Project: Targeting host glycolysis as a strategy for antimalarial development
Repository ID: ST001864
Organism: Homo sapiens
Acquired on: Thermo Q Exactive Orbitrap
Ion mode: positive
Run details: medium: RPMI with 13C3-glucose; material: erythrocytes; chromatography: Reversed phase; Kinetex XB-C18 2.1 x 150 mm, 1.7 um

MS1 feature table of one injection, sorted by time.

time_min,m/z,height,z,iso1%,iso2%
0.38,301.141,3.3e5,-,-,-
0.38,324.217,9.8e4,-,-,-
0.38,173.117,5.9e4,-,-,-
0.38,151.148,4.9e4,-,-,-
0.38,219.196,4.2e4,-,-,-
0.40,129.055,8.9e4,-,-,-
0.41,197.190,5.4e4,-,-,-
0.41,87.064,4.6e4,-,-,-
0.41,162.055,4.4e4,-,-,-
0.43,71.086,5.6e4,-,-,-
0.43,329.005,5.1e4,-,-,-
0.44,223.944,5.9e4,-,-,-
0.44,149.017,5.7e4,-,-,-
0.45,131.113,6.2e4,-,-,-
0.45,116.090,5.9e4,-,-,-
0.45,180.066,5.0e4,-,-,-
0.45,134.060,4.5e4,-,-,-
0.46,100.015,5.1e4,-,-,-
0.46,258.887,4.9e4,-,-,-
0.46,183.113,4.9e4,-,-,-
0.47,286.958,5.1e4,-,-,-
0.47,275.889,4.9e4,-,-,-
0.49,100.080,6.5e4,-,-,-
0.49,129.053,6.4e4,-,-,-
0.49,86.033,6.0e4,-,-,-
0.49,153.938,5.9e4,-,-,-
0.49,115.059,5.1e4,-,-,-
0.49,149.117,5.0e4,-,-,-
0.49,171.960,4.9e4,-,-,-
0.51,131.123,5.9e4,-,-,-
0.51,171.113,5.7e4,-,-,-
0.51,103.051,4.4e4,-,-,-
0.51,191.179,4.4e4,-,-,-
0.52,175.108,5.5e4,-,-,-
0.52,191.082,5.1e4,-,-,-
0.52,225.185,4.9e4,-,-,-
0.54,297.083,6.3e4,-,-,-
0.54,178.058,4.8e4,-,-,-
0.57,154.942,4.5e4,-,-,-
0.58,100.080,7.3e4,-,-,-
0.58,131.123,6.5e4,-,-,-
0.58,122.097,5.6e4,-,-,-
0.58,158.118,4.8e4,-,-,-
0.58,175.148,4.5e4,-,-,-
0.58,152.074,4.3e4,-,-,-
0.60,75.058,5.4e4,-,-,-
0.60,227.983,5.3e4,-,-,-
0.60,187.133,4.8e4,-,-,-
0.60,111.985,4.5e4,-,-,-
0.61,132.984,5.1e4,-,-,-
0.61,147.945,4.9e4,-,-,-
0.61,136.953,4.5e4,-,-,-
0.63,179.143,4.4e4,-,-,-
0.65,143.118,5.2e4,-,-,-
0.65,116.090,4.9e4,-,-,-
0.65,85.041,4.1e4,-,-,-
0.66,129.055,7.1e4,-,-,-
0.68,154.061,4.9e4,-,-,-
0.69,183.113,4.3e4,-,-,-
0.71,108.518,5.2e4,-,-,-
0.71,159.102,4.6e4,-,-,-
0.71,126.078,4.4e4,-,-,-
0.72,79.055,6.5e4,-,-,-
0.72,72.938,5.6e4,-,-,-
0.72,132.984,5.5e4,-,-,-
0.72,110.105,5.1e4,-,-,-
0.72,371.316,4.4e4,-,-,-
0.73,301.141,2.4e5,-,-,-
0.73,324.217,8.3e4,-,-,-
0.73,129.054,6.8e4,-,-,-
0.73,90.508,5.4e4,-,-,-
0.73,275.889,4.8e4,-,-,-
0.73,147.945,4.7e4,-,-,-
0.73,225.185,4.6e4,-,-,-
0.73,162.949,4.5e4,-,-,-
0.73,162.055,4.5e4,-,-,-
0.73,149.017,4.4e4,-,-,-
0.73,175.075,4.1e4,-,-,-
0.74,217.954,6.3e4,-,-,-
0.74,115.059,4.8e4,-,-,-
0.74,157.061,4.6e4,-,-,-
0.78,79.029,6.7e4,-,-,-
0.79,87.005,5.5e4,-,-,-
0.80,129.054,6.9e4,-,-,-
0.80,136.953,5.2e4,-,-,-
0.80,151.148,5.1e4,-,-,-
0.80,191.107,4.5e4,-,-,-
0.82,71.086,5.0e4,-,-,-
0.83,126.066,6.0e4,-,-,-
0.83,154.061,5.4e4,-,-,-
0.83,158.118,5.3e4,-,-,-
0.83,209.922,5.0e4,-,-,-
0.83,228.232,4.6e4,-,-,-
0.85,108.518,5.7e4,-,-,-
0.85,147.945,5.0e4,-,-,-
0.85,168.066,4.8e4,-,-,-
0.85,171.959,4.6e4,-,-,-
0.86,205.097,1.1e5,-,-,-
0.86,131.107,4.2e4,-,-,-
0.87,188.071,2.4e5,-,-,-
0.87,136.105,8.3e4,-,-,-
0.87,129.055,7.0e4,-,-,-
0.87,145.955,6.5e4,-,-,-
0.87,327.008,6.1e4,-,-,-
0.87,131.071,4.9e4,-,-,-
0.87,191.082,4.8e4,-,-,-
0.88,74.063,6.8e4,-,-,-
0.90,79.026,9.6e4,-,-,-
0.92,152.983,1.9e5,-,-,-
0.92,154.981,1.4e5,-,-,-
0.94,182.033,3.4e5,-,-,-
0.94,292.995,2.9e5,-,-,-
0.94,216.978,2.3e5,-,-,-
0.94,179.991,2.1e5,-,-,-
0.94,252.884,1.7e5,-,-,-
0.94,184.030,1.5e5,-,-,-
0.94,203.007,1.2e5,-,-,-
0.94,207.986,1.2e5,-,-,-
0.94,184.970,1.1e5,-,-,-
0.94,153.016,9.7e4,-,-,-
0.94,100.080,6.1e4,-,-,-
0.95,246.955,3.0e5,-,-,-
0.95,99.981,3.0e5,-,-,-
0.95,94.975,2.6e5,-,-,-
0.95,142.007,2.5e5,-,-,-
0.95,227.945,1.6e5,-,-,-
0.95,101.978,1.4e5,-,-,-
0.95,254.881,1.3e5,-,-,-
0.95,112.986,1.3e5,-,-,-
0.95,121.985,1.2e5,-,-,-
0.95,96.972,1.1e5,-,-,-
0.95,145.001,8.6e4,-,-,-
0.95,250.960,8.1e4,-,-,-
0.96,244.958,3.4e5,-,-,-
0.96,145.035,2.5e5,-,-,-
0.96,251.829,2.2e5,-,-,-
0.96,252.163,2.2e5,-,-,-
0.96,203.077,2.1e5,-,-,-
0.96,198.926,1.6e5,-,-,-
0.96,146.996,1.5e5,-,-,-
0.96,142.035,1.4e5,-,-,-
0.96,225.937,1.2e5,-,-,-
0.96,163.045,1.2e5,-,-,-
0.96,91.045,9.8e4,-,-,-
0.96,101.532,8.8e4,-,-,-
0.96,198.209,8.1e4,-,-,-
0.96,108.558,7.7e4,-,-,-
0.96,120.981,7.7e4,-,-,-
0.97,71.530,3.6e5,-,-,-
0.97,80.035,2.4e5,-,-,-
0.97,89.524,2.4e5,-,-,-
0.97,208.955,2.4e5,-,-,-
0.97,254.987,2.3e5,-,-,-
0.97,262.913,1.8e5,-,-,-
0.97,74.532,1.7e5,-,-,-
0.97,191.043,1.7e5,-,-,-
0.97,256.984,1.4e5,-,-,-
0.97,210.952,1.3e5,-,-,-
0.97,137.012,1.1e5,-,-,-
0.98,132.998,3.3e5,-,-,-
0.98,156.014,3.2e5,-,-,-
0.98,188.023,2.7e5,-,-,-
0.98,77.009,1.9e5,-,-,-
0.98,213.146,1.8e5,-,-,-
0.98,68.983,1.7e5,-,-,-
0.98,173.079,1.7e5,-,-,-
0.98,85.089,1.6e5,-,-,-
0.98,84.038,1.4e5,-,-,-
0.98,88.991,1.4e5,-,-,-
0.98,93.603,1.3e5,-,-,-
0.98,174.025,1.1e5,-,-,-
0.98,159.149,9.5e4,-,-,-
0.98,160.046,8.1e4,-,-,-
0.99,98.919,3.6e5,-,-,-
0.99,72.082,3.0e5,-,-,-
0.99,158.165,2.7e5,-,-,-
0.99,168.445,1.9e5,-,-,-
0.99,123.595,1.8e5,-,-,-
0.99,71.532,1.4e5,-,-,-
0.99,223.989,1.4e5,-,-,-
0.99,245.234,1.3e5,-,-,-
0.99,98.551,1.2e5,-,-,-
0.99,117.074,1.0e5,-,-,-
0.99,74.034,1.0e5,-,-,-
0.99,213.110,7.3e4,-,-,-
1.00,169.046,3.6e5,-,-,-
1.00,164.067,2.4e5,-,-,-
1.00,254.816,2.3e5,-,-,-
1.00,256.813,2.2e5,-,-,-
1.00,116.891,2.1e5,-,-,-
1.00,265.016,2.0e5,-,-,-
1.00,278.890,1.9e5,-,-,-
1.00,81.521,1.8e5,-,-,-
1.00,201.072,1.8e5,-,-,-
1.00,310.837,1.8e5,-,-,-
1.00,294.863,1.7e5,-,-,-
1.00,112.539,1.7e5,-,-,-
1.00,268.960,1.6e5,-,-,-
1.00,74.033,1.5e5,-,-,-
1.00,238.842,1.1e5,-,-,-
1.00,280.887,1.0e5,-,-,-
1.00,204.220,1.0e5,-,-,-
1.00,312.835,8.9e4,-,-,-
1.00,196.878,7.6e4,-,-,-
1.00,414.865,7.6e4,-,-,-
1.01,192.062,1.6e5,-,-,-
1.01,318.938,1.4e5,-,-,-
1.01,334.911,1.4e5,-,-,-
1.01,346.877,1.3e5,-,-,-
1.01,223.054,1.2e5,-,-,-
1.01,362.851,1.2e5,-,-,-
1.02,99.532,3.4e5,-,-,-
1.02,220.931,1.8e5,-,-,-
1.02,216.923,1.3e5,-,-,-
1.02,446.813,1.2e5,-,-,-
1.02,233.021,8.9e4,-,-,-
1.04,388.854,3.6e5,-,-,-
1.04,356.906,3.2e5,-,-,-
1.04,234.894,2.2e5,-,-,-
1.04,508.855,2.1e5,-,-,-
1.04,138.032,1.8e5,-,-,-
1.04,238.903,1.8e5,-,-,-
1.04,608.791,1.6e5,-,-,-
1.04,390.851,1.4e5,-,-,-
1.04,374.878,1.3e5,-,-,-
1.04,122.072,1.3e5,-,-,-
1.04,340.932,1.2e5,-,-,-
1.04,474.814,1.2e5,-,-,-
1.04,430.839,1.1e5,-,-,-
1.04,368.872,1.0e5,-,-,-
1.04,576.843,1.0e5,-,-,-
1.05,472.816,2.6e5,-,-,-
1.05,424.894,2.3e5,-,-,-
1.05,524.829,2.2e5,-,-,-
1.05,540.804,1.7e5,-,-,-
1.05,592.817,1.7e5,-,-,-
1.05,458.839,1.4e5,-,-,-
1.05,676.778,1.3e5,-,-,-
1.05,404.828,1.3e5,-,-,-
1.05,386.843,1.2e5,-,-,-
1.05,660.804,1.0e5,-,-,-
1.05,174.061,9.7e4,-,-,-
1.05,624.766,9.5e4,-,-,-
1.05,442.865,9.5e4,-,-,-
1.05,436.859,8.2e4,-,-,-
1.05,298.188,8.1e4,-,-,-
1.05,229.084,7.7e4,-,-,-
1.06,268.840,2.5e5,-,-,-
1.06,452.833,2.3e5,-,-,-
1.06,122.920,2.3e5,-,-,-
1.06,402.817,2.1e5,-,-,-
1.06,336.844,1.7e5,-,-,-
1.06,454.831,1.1e5,-,-,-
1.06,606.780,1.0e5,-,-,-
1.06,744.764,8.9e4,-,-,-
1.06,556.780,8.9e4,-,-,-
1.06,196.857,8.3e4,-,-,-
1.07,704.718,2.8e5,-,-,-
1.07,418.791,2.8e5,-,-,-
1.07,282.816,2.7e5,-,-,-
1.07,319.113,2.6e5,-,-,-
1.07,620.756,2.6e5,-,-,-
1.07,384.846,2.5e5,-,-,-
1.07,570.740,2.3e5,-,-,-
1.07,231.100,1.9e5,-,-,-
1.07,108.949,1.9e5,-,-,-
1.07,604.782,1.8e5,-,-,-
1.07,654.702,1.6e5,-,-,-
1.07,840.691,1.5e5,-,-,-
1.07,520.821,1.3e5,-,-,-
1.07,538.793,1.3e5,-,-,-
1.07,332.832,1.3e5,-,-,-
1.07,672.769,1.2e5,-,-,-
1.07,187.073,1.1e5,-,-,-
1.07,150.977,1.1e5,-,-,-
1.07,692.753,1.1e5,-,-,-
1.07,316.858,1.1e5,-,-,-
1.07,740.755,1.0e5,-,-,-
1.07,842.690,1.0e5,-,-,-
1.07,758.729,1.0e5,-,-,-
1.07,430.914,7.9e4,-,-,-
1.08,568.743,3.1e5,-,-,-
1.08,598.837,3.1e5,-,-,-
1.08,486.779,3.0e5,-,-,-
1.08,636.730,2.8e5,-,-,-
1.08,536.795,2.8e5,-,-,-
1.08,329.010,2.6e5,-,-,-
1.08,502.753,2.6e5,-,-,-
1.08,432.767,2.6e5,-,-,-
1.08,772.704,2.3e5,-,-,-
1.08,249.052,2.2e5,-,-,-
1.08,470.805,2.1e5,-,-,-
1.08,680.706,2.1e5,-,-,-
1.08,720.691,2.1e5,-,-,-
1.08,688.743,2.1e5,-,-,-
1.08,700.771,2.1e5,-,-,-
1.08,554.766,2.0e5,-,-,-
1.08,638.728,2.0e5,-,-,-
1.08,652.704,2.0e5,-,-,-
1.08,788.678,2.0e5,-,-,-
1.08,237.146,1.9e5,-,-,-
1.08,856.665,1.9e5,-,-,-
1.08,178.059,1.9e5,-,-,-
1.08,706.715,1.9e5,-,-,-
1.08,722.689,1.8e5,-,-,-
1.08,584.717,1.8e5,-,-,-
1.08,169.095,1.8e5,-,-,-
1.08,514.876,1.8e5,-,-,-
1.08,434.765,1.7e5,-,-,-
1.08,756.730,1.7e5,-,-,-
1.08,858.664,1.6e5,-,-,-
1.08,622.754,1.6e5,-,-,-
1.08,790.676,1.6e5,-,-,-
1.08,774.703,1.5e5,-,-,-
1.08,736.665,1.5e5,-,-,-
1.08,738.663,1.4e5,-,-,-
1.08,768.758,1.4e5,-,-,-
1.08,518.727,1.3e5,-,-,-
1.08,185.115,1.3e5,-,-,-
1.08,261.023,1.3e5,-,-,-
1.08,376.806,1.2e5,-,-,-
1.08,498.807,1.2e5,-,-,-
1.08,872.640,1.1e5,-,-,-
1.08,348.806,1.1e5,-,-,-
1.08,874.639,1.0e5,-,-,-
1.08,412.972,1.0e5,-,-,-
1.08,582.862,8.8e4,-,-,-
1.09,552.769,3.5e5,-,-,-
1.09,251.031,3.2e5,-,-,-
1.09,882.669,3.2e5,-,-,-
1.09,632.783,3.2e5,-,-,-
1.09,278.870,3.1e5,-,-,-
1.09,800.706,3.1e5,-,-,-
1.09,548.822,3.0e5,-,-,-
1.09,223.025,2.9e5,-,-,-
1.09,816.681,2.8e5,-,-,-
1.09,328.885,2.8e5,-,-,-
1.09,294.844,2.7e5,-,-,-
1.09,360.958,2.7e5,-,-,-
1.09,748.693,2.7e5,-,-,-
1.09,374.809,2.4e5,-,-,-
1.09,830.656,2.4e5,-,-,-
1.09,834.747,2.4e5,-,-,-
1.09,610.719,2.4e5,-,-,-
1.09,784.732,2.3e5,-,-,-
1.09,750.785,2.2e5,-,-,-
1.09,126.921,2.1e5,-,-,-
1.09,762.669,2.0e5,-,-,-
1.09,542.731,1.9e5,-,-,-
1.09,868.694,1.9e5,-,-,-
1.09,832.654,1.8e5,-,-,-
1.09,616.809,1.7e5,-,-,-
1.09,516.729,1.7e5,-,-,-
1.09,804.652,1.7e5,-,-,-
1.09,884.668,1.7e5,-,-,-
1.09,166.951,1.6e5,-,-,-
1.09,666.825,1.6e5,-,-,-
1.09,806.650,1.6e5,-,-,-
1.09,219.083,1.6e5,-,-,-
1.09,276.997,1.5e5,-,-,-
1.09,852.720,1.4e5,-,-,-
1.09,200.041,1.4e5,-,-,-
1.09,351.100,1.4e5,-,-,-
1.09,460.768,1.4e5,-,-,-
1.09,690.741,1.4e5,-,-,-
1.09,818.773,1.4e5,-,-,-
1.09,612.718,1.3e5,-,-,-
1.09,694.682,1.3e5,-,-,-
1.09,211.007,1.3e5,-,-,-
1.09,764.668,1.2e5,-,-,-
1.09,428.946,1.2e5,-,-,-
1.09,514.781,1.2e5,-,-,-
1.09,564.920,1.2e5,-,-,-
1.09,580.894,1.2e5,-,-,-
1.09,362.927,1.2e5,-,-,-
1.09,430.818,1.1e5,-,-,-
1.09,668.678,1.0e5,-,-,-
1.10,216.015,3.4e5,-,-,-
1.10,458.770,3.3e5,-,-,-
1.10,197.101,2.6e5,-,-,-
1.10,231.989,2.4e5,-,-,-
1.10,153.100,2.0e5,-,-,-
1.10,229.120,1.9e5,-,-,-
1.10,246.182,1.4e5,-,-,-
1.10,245.115,9.6e4,-,-,-
1.11,288.165,2.4e5,-,-,-
1.11,325.178,1.9e5,-,-,-
1.11,194.033,1.8e5,-,-,-
1.11,106.027,1.1e5,-,-,-
1.12,171.053,3.6e5,-,-,-
1.12,99.092,2.5e5,-,-,-
1.12,374.974,2.4e5,-,-,-
1.12,220.106,2.0e5,-,-,-
1.12,429.241,1.8e5,-,-,-
1.12,255.063,1.8e5,-,-,-
1.12,289.160,1.3e5,-,-,-
1.13,245.079,2.6e5,-,-,-
1.13,65.271,2.5e5,-,-,-
1.13,192.999,2.4e5,-,-,-
1.13,217.047,2.2e5,-,-,-
